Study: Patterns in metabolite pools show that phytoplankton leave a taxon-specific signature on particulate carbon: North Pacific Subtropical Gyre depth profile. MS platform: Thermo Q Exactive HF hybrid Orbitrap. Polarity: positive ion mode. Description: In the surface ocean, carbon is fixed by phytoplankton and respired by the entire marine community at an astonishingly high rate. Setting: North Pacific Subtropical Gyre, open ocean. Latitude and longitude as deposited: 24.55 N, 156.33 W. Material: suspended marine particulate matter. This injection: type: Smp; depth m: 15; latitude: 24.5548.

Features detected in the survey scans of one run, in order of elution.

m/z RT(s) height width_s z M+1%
125.108 77 5.8e4 3 - -
149.941 77 6.9e4 50 - -
244.658 77 6.4e4 4 - -
171.993 78 1.6e5 9 - -
310.140 78 1.2e5 5 - -
255.988 78 5.0e4 2 - -
283.129 78 1.3e5 4 - -
389.142 78 7.8e4 4 - -
129.979 78 5.1e4 13 - -
143.107 79 5.0e5 2 - -
124.034 79 4.7e5 2 - -
231.116 79 4.5e5 1 - -
123.056 79 4.5e5 5 - -
99.045 79 3.3e5 2 - -
161.117 79 2.7e5 1 - -
275.110 79 2.5e5 3 - -
113.024 79 2.5e5 1 - -
125.096 79 1.4e5 15 - -
129.055 79 1.2e5 2 - -
131.071 79 1.1e5 1 - -
214.064 79 6.4e4 30 - -
171.102 79 6.3e4 5 - -
161.056 79 5.0e4 9 - -
136.062 79 7.0e5 4 - -
111.045 79 3.8e5 1 - -
183.099 79 1.8e5 3 - -
193.013 79 5.5e4 2 - -
235.170 79 8.1e4 60 - -
284.207 80 6.2e5 2 1 14
256.176 80 1.8e5 3 - -
277.105 80 7.6e4 2 - -
283.263 80 5.7e4 10 - -
295.129 80 5.6e4 2 - -
305.121 80 2.3e5 5 - -
215.655 80 7.7e4 3 - -
287.110 80 7.0e4 4 - -
268.104 80 6.0e5 2 1 13
201.110 80 1.4e5 3 - -
223.108 80 1.2e5 3 - -
304.187 80 8.9e4 5 - -
260.113 80 6.2e4 2 - -
290.086 81 2.4e5 2 - -
231.121 81 1.3e5 3 - -
218.619 81 5.7e4 2 - -
201.147 81 2.2e5 3 - -
311.124 81 1.2e5 4 - -
232.155 82 1.3e5 4 - -
114.103 82 6.4e4 4 - -
155.994 82 6.2e4 7 - -
262.933 82 6.0e4 11 - -
211.132 82 5.7e4 3 - -
116.017 82 4.7e5 3 - -
210.082 82 2.0e5 3 - -
115.552 82 7.9e4 2 - -
387.272 82 5.8e4 2 - -
103.543 82 5.2e4 1 - -
143.553 83 1.0e5 3 - -
148.050 83 7.8e4 2 - -
113.097 83 5.1e4 6 - -
213.078 83 5.0e4 14 - -
170.129 83 7.3e5 3 1 11
127.050 83 6.5e5 3 - -
237.124 83 2.3e5 4 - -
174.064 83 2.2e5 2 - -
311.073 83 1.3e5 2 - -
135.564 83 1.3e5 3 - -
265.080 83 9.7e4 2 - -
163.027 83 9.0e4 3 - -
243.098 83 8.6e4 2 - -
126.068 83 7.4e4 3 - -
161.096 83 6.5e4 71 - -
218.975 83 6.0e4 36 - -
279.084 83 5.9e4 2 - -
193.046 83 5.5e4 1 - -
155.993 83 5.4e4 2 - -
97.040 83 3.9e5 4 - -
210.059 83 3.8e5 192 - -
166.098 83 3.2e5 3 - -
158.093 83 3.0e5 6 - -
178.073 83 1.4e5 2 - -
359.182 83 1.3e5 3 - -
182.053 83 1.1e5 2 - -
116.050 83 9.8e4 2 - -
289.126 83 9.8e4 3 - -
132.045 83 8.9e4 3 - -
323.038 83 8.6e4 2 - -
115.551 83 7.7e4 2 - -
162.008 83 7.1e4 5 - -
214.116 83 6.4e4 5 - -
221.008 83 6.3e4 20 - -
189.124 83 5.8e4 2 - -
163.076 83 5.4e4 14 - -
209.140 83 5.2e4 2 - -
169.097 83 5.1e4 9 - -
364.118 83 5.1e4 6 - -
168.113 84 1.2e5 6 - -
226.137 84 8.9e4 2 - -
171.102 84 6.6e4 11 - -
130.069 84 5.0e4 5 - -
281.840 84 1.7e5 3 3 37
288.142 84 1.7e5 2 - -
180.575 84 1.7e5 8 - -
266.160 84 8.6e4 2 - -
136.062 84 6.5e5 8 - -
129.055 84 7.0e4 4 - -
105.070 84 1.1e5 3 - -
110.522 84 1.0e5 10 - -
237.087 84 7.4e4 2 - -
122.097 84 5.6e4 2 - -
211.132 85 6.7e4 1 - -
868.397 85 5.3e4 3 - -
206.894 85 5.0e4 5 - -
100.064 85 5.0e4 3 - -
285.145 85 2.4e5 3 2 22
345.202 86 3.7e5 5 - -
180.574 86 1.6e5 4 - -
110.522 86 1.0e5 2 - -
225.627 86 5.6e4 2 - -
359.229 86 5.5e4 3 - -
239.176 86 6.5e4 2 - -
153.102 86 1.5e5 3 - -
229.658 86 1.2e5 3 - -
466.739 86 9.8e4 3 2 50
332.218 86 8.6e4 10 - -
340.151 86 5.0e4 2 - -
311.124 87 5.4e4 3 - -
302.208 87 9.0e4 7 - -
346.206 87 6.3e4 5 - -
183.099 88 1.5e5 4 - -
170.081 88 1.1e5 5 - -
246.037 89 3.2e5 2 - -
230.060 89 6.7e4 2 - -
360.213 89 5.4e4 5 - -
180.575 89 1.6e5 18 - -
172.590 89 7.9e4 2 - -
248.132 89 5.7e4 4 - -
181.103 89 5.1e4 2 - -
253.119 89 4.8e5 4 1 14
110.522 90 1.1e5 4 - -
204.136 90 9.9e4 3 - -
229.155 90 2.4e5 8 - -
123.056 91 4.6e5 7 - -
144.085 91 2.1e5 1 - -
115.076 91 1.9e5 17 - -
241.118 91 1.9e5 2 - -
161.117 91 1.7e5 2 - -
129.055 91 1.5e5 1 - -
231.121 91 1.2e5 2 - -
175.097 91 6.8e4 7 - -
185.117 91 6.8e4 20 - -
209.138 91 5.8e4 2 - -
180.160 91 5.6e4 4 - -
171.101 91 5.3e4 1 - -
203.092 91 5.2e4 1 - -
120.081 91 1.3e5 13 - -
139.123 91 9.0e4 3 - -
223.108 92 6.0e5 4 - -
180.136 92 1.4e5 4 - -
166.086 92 8.9e4 12 - -
313.176 92 6.8e4 3 - -
389.240 92 6.3e4 5 - -
110.522 92 1.2e5 4 - -
343.714 93 1.1e5 2 - -
283.087 93 8.1e4 2 - -
224.111 93 8.0e4 5 - -
201.110 93 6.2e4 2 - -
276.508 93 6.2e4 3 - -
245.150 93 5.5e4 3 - -
251.174 93 5.0e4 6 - -
280.129 93 1.8e5 6 - -
298.115 93 7.3e4 2 - -
151.062 93 9.2e4 2 - -
263.150 93 8.6e4 2 - -
229.658 93 5.1e4 2 - -
194.068 94 2.4e5 3 - -
303.105 94 1.5e5 7 - -
212.078 94 7.9e4 2 - -
195.075 94 7.1e4 2 - -
281.113 94 5.9e4 4 - -
218.065 94 5.3e4 2 - -
189.959 94 5.1e4 11 - -
229.105 94 1.7e5 3 - -
111.044 94 5.2e5 1 - -
123.056 94 4.8e5 3 - -
113.024 94 3.2e5 1 - -
109.029 94 2.8e5 1 - -
129.055 94 1.8e5 2 - -
294.179 94 1.5e5 3 - -
167.107 94 1.2e5 38 - -
279.159 94 9.1e4 151 - -
141.055 94 8.5e4 4 - -
129.122 94 5.2e4 4 - -
222.663 95 1.3e5 3 - -
234.062 95 7.3e4 3 - -
265.669 95 6.2e4 3 - -
171.099 95 1.5e5 3 - -
245.100 95 5.5e4 4 - -
110.522 95 1.4e5 3 - -
183.989 95 6.4e4 24 - -
117.055 96 1.9e5 4 - -
